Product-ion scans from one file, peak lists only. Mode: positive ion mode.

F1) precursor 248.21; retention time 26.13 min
118.128 100
131.119 34
201.127 20
230.216 7
159.088 5
229.181 3

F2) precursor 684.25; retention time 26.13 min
666.334 100
665.271 85
667.257 26
639.466 24
568.342 22
674.319 20
537.173 18
622.912 16
536.209 15
638.521 14

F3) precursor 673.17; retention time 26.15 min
654.247 100
655.258 72
656.211 45
488.034 42
628.263 36
526.240 33
662.751 29
527.224 28
629.188 25
543.352 22

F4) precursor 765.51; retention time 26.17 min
747.330 100
746.239 65
748.304 50
720.400 39
721.417 37
735.455 23
756.343 20
636.406 18
650.526 18
637.448 17

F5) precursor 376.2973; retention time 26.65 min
230.064 100
357.211 33
359.089 29
358.200 25
285.254 19
286.158 14
360.137 13
246.158 12
287.316 12
259.201 9

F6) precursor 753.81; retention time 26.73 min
735.440 100
736.357 66
734.489 62
709.377 29
744.698 23
606.303 22
607.246 22
708.447 21
737.480 21
710.337 20

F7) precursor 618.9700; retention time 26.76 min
601.316 100
600.349 76
607.902 55
602.340 41
609.407 35
557.820 28
431.260 25
490.345 24
606.894 22
472.303 20

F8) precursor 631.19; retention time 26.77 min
612.211 100
613.188 65
614.181 51
621.323 34
586.188 33
600.279 24
500.170 20
587.201 18
483.307 18
468.407 18

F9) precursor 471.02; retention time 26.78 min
463.869 100
461.990 84
452.250 79
459.730 44
453.274 43
460.680 35
455.216 19
459.128 14
456.084 14
454.427 13

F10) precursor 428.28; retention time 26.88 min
410.153 100
228.250 97
214.122 61
367.105 55
186.089 54
411.175 42
409.109 36
419.079 31
262.096 26
338.160 25

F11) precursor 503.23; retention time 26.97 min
484.309 100
485.304 61
493.669 59
486.177 30
373.039 28
457.974 24
340.215 23
385.156 22
492.841 21
371.212 20

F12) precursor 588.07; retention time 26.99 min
569.270 100
570.396 52
246.019 40
244.816 31
456.168 24
571.294 20
474.394 19
527.003 16
497.171 14
441.316 13

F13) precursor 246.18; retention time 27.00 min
199.125 100
229.212 78
146.153 28
200.167 21
157.174 20
171.144 10
175.144 9
158.092 9
172.142 8
112.112 8

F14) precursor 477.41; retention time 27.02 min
459.259 100
387.293 80
458.249 53
460.239 37
433.093 21
386.321 16
432.173 16
347.363 15
330.191 13
348.353 12

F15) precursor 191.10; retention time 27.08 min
174.026 100
173.107 61
122.977 52
175.018 25
172.155 20
182.188 15
181.064 12
131.168 6
145.192 6
155.018 5

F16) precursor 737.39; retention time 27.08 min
719.423 100
718.440 64
720.377 39
692.389 33
693.330 28
608.426 22
727.259 18
616.193 17
622.454 16
590.151 15

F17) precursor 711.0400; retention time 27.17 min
692.352 100
691.354 83
693.248 52
666.237 33
665.357 28
694.265 25
504.212 22
638.255 20
580.307 19
594.352 19

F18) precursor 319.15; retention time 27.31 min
301.207 100
300.156 95
230.089 76
229.127 59
228.135 53
259.206 34
231.098 31
204.118 26
261.177 26
274.033 23

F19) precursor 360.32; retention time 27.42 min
342.182 100
341.167 69
214.117 55
343.165 35
212.855 26
271.125 22
315.218 21
207.068 21
245.190 19
325.064 18

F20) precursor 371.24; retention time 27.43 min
254.228 100
353.157 21
118.095 17
224.114 8
352.191 8
241.072 7
192.032 5
256.086 5
354.126 5
207.986 4

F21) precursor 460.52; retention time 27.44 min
453.474 100
441.299 62
451.797 59
449.086 51
450.315 49
442.191 46
445.865 18
415.107 17
176.948 16
417.289 15

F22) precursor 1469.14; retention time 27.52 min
1451.145 100
1450.125 99
1449.355 93
1446.074 72
1448.706 58
1431.857 47
1439.029 41
1453.611 38
1387.305 31
1374.146 31

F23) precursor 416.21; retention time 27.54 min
397.321 100
398.115 88
245.985 29
399.117 23
407.045 17
400.093 16
140.140 13
208.109 9
327.131 9
304.296 9

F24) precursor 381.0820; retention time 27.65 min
202.136 100
362.219 83
363.192 57
292.231 45
364.361 33
290.277 33
372.236 32
293.202 30
250.271 30
291.343 24

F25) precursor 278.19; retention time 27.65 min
260.149 100
259.161 76
187.100 37
261.131 27
186.062 15
231.058 14
189.184 13
232.201 13
233.279 12
235.213 12

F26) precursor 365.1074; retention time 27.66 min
203.158 100
305.133 100
347.163 85
276.131 26
348.276 9
306.179 8
277.239 8
275.115 7
204.117 7
246.055 7

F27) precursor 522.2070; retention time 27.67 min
503.263 100
504.214 64
512.206 48
477.239 29
505.301 24
390.239 23
513.446 23
360.329 22
393.182 21
447.285 20

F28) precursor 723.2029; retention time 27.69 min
705.319 100
704.300 65
706.269 52
678.338 27
679.261 23
595.387 19
607.355 18
576.196 18
713.175 17
591.371 16

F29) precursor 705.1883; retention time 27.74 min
686.533 100
688.369 71
687.373 46
543.297 40
685.528 39
660.363 39
590.515 34
558.246 31
575.344 29
658.192 29

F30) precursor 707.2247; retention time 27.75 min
365.171 100
688.325 13
689.362 12
690.385 11
697.656 6
543.987 6
687.427 5
663.311 5
590.335 4
646.231 4

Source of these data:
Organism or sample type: Bacillus
MS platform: LTQ FT
Preparation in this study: Bacterial colonies on agar sampled directly by nanospray desorption electrospray ionisation (nanoDESI) MS/MS on an LTQ FT instrument.
Material: bacterial colony
Method: nanoDESI LTQ FT
Data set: MS/MS networking guided analysis of molecule and gene cluster families - Figure 1
